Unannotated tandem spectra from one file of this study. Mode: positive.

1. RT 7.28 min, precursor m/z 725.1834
52.9920 86
58.6684 94
170.9681 100

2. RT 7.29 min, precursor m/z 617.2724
56.1608 85
59.2745 79
73.4081 100
80.3906 78
226.9997 85

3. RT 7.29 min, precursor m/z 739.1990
204.7547 100

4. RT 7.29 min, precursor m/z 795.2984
145.3553 94
183.3803 100

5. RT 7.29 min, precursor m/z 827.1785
104.8671 100

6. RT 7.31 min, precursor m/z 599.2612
118.5529 54
219.2859 100

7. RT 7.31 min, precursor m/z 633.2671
153.5728 100
251.8643 98

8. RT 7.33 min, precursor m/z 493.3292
140.8493 42
242.8498 42
275.1612 100

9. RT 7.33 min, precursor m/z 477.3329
114.0955 25
241.1567 100

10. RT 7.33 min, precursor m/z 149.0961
91.5357 100

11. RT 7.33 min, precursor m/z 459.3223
194.9438 100

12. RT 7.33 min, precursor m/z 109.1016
56.4707 48
67.0548 100

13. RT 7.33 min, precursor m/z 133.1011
91.0544 100

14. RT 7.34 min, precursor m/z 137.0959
60.5521 100

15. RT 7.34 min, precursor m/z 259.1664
91.0545 100
133.0654 5
245.2298 11

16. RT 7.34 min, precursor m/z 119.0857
55.5947 48
85.3729 36
91.0546 100
119.0853 41

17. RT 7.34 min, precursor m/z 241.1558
140.0546 100

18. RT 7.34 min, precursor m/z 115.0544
60.7881 100
74.2833 78
89.0392 86
91.3778 90

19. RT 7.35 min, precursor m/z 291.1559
58.7376 25
72.0815 34
219.3807 32
232.0969 85
257.1514 100

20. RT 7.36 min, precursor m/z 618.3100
193.9906 100

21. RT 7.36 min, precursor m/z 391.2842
133.1016 89
215.1800 100

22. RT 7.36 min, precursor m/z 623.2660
216.8622 100
263.3566 46

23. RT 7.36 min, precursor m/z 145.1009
84.4565 100

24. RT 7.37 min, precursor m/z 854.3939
92.1733 96
117.6103 100

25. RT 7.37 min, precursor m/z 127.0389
74.0645 100

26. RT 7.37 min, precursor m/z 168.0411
70.1276 26
85.0287 100

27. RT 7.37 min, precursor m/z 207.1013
139.0390 100

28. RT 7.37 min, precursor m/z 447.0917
91.0545 19
119.0493 100
140.7192 6
269.9087 11

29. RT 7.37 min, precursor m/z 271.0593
65.0391 11
91.0547 100
111.0078 21
131.0492 46
149.1329 11
203.0695 18
225.0545 41

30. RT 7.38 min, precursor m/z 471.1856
95.0859 15
99.0296 46
163.0385 19
167.0190 46
181.0706 26
217.0921 83
223.0809 16
251.0391 26
265.0921 88
301.1137 16
307.1022 100
325.1129 93
373.1118 21
387.1648 99

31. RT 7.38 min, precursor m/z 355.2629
73.0474 100
268.9781 22
309.2574 27

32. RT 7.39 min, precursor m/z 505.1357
81.0704 5
187.9610 5
196.9742 16
198.9899 9
218.9798 75
226.9848 46
238.9844 13
256.9954 100
308.9913 11
407.0632 30

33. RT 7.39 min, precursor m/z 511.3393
117.5540 87
223.8064 100

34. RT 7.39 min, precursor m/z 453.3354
79.0548 29
81.0704 80
93.0705 78
105.0702 100
131.0856 43
157.1007 21
173.1324 60
177.1642 52
199.1484 29
389.3210 20

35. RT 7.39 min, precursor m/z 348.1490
65.4736 17
138.1089 18
139.0392 57
333.0803 100

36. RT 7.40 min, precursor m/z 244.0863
62.7220 29
244.0875 100

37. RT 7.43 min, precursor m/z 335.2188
123.2021 100

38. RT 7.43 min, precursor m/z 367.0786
110.9846 100

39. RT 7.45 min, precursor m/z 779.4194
78.5753 89
223.7990 88
297.8344 87
398.2120 100

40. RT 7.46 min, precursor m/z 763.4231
77.0368 69
129.4885 70
130.5171 71
219.7081 100

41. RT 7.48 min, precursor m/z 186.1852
88.0762 100
131.0859 7

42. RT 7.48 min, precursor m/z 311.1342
81.0703 6
225.0428 9
263.0767 9
279.1080 11
297.1179 100

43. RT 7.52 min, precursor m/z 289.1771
81.0708 100
109.1020 99

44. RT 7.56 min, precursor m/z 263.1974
81.0705 100

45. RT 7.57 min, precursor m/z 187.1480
93.0703 8
187.1483 100

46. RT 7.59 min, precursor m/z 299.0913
256.0731 100

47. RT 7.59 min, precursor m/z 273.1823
153.0185 64
219.0268 79
241.1562 100

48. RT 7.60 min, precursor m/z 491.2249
138.4637 8
289.0524 100

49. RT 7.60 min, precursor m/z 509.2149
190.0534 19
260.9894 47
465.2471 100

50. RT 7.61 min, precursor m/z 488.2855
109.1015 100
206.5024 61

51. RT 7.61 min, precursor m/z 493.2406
243.0475 12
287.0370 100

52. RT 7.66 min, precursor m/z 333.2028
94.7428 59
163.0391 100

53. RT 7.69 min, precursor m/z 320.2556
96.0751 100

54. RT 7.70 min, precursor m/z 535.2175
81.0702 24
109.0650 24
161.0600 12
177.0918 15
193.0858 42
219.1013 56
239.0692 43
303.0858 68
351.1213 29
369.1337 96
397.1273 100
451.1592 22

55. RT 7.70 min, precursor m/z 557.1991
68.5398 62
191.0324 89
371.0711 100
455.1259 84

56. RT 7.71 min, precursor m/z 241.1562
93.0370 17
241.1562 100

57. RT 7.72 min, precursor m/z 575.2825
289.0526 33
489.2810 100

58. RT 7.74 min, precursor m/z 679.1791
139.7792 100

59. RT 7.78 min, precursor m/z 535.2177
57.0342 19
79.0548 14
109.0288 12
135.0443 40
159.0811 9
175.0753 14
193.0868 19
229.0860 100
247.0671 12
265.1069 66
355.1177 16
369.1325 50
397.1295 64
451.1614 15

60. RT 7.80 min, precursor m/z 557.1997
191.0316 30
273.1938 18
371.0729 32
411.1416 32
495.1993 100

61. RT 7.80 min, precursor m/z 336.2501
59.1162 49
94.0271 100

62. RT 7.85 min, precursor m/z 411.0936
63.6075 100

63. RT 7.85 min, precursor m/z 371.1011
285.0094 100

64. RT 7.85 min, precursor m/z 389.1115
53.6587 94
144.5043 100

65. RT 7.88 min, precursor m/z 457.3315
177.1636 100

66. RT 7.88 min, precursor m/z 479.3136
84.4124 100

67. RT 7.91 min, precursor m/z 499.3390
97.4452 100

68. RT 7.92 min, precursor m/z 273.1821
178.2125 50
216.6207 100
216.6445 87

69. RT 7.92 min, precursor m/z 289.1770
165.9357 71
257.1495 100

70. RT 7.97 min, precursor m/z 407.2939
93.0704 100
185.1315 60

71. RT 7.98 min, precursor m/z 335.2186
71.0862 100

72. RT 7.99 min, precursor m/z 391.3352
57.0704 30
67.0551 38
81.0705 71
93.0704 70
95.0860 100
131.0858 41
159.1167 35

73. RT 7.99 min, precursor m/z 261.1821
71.6634 24
79.0546 60
93.0701 100
187.7140 26
243.2103 54

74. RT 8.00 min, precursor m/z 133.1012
60.1745 100
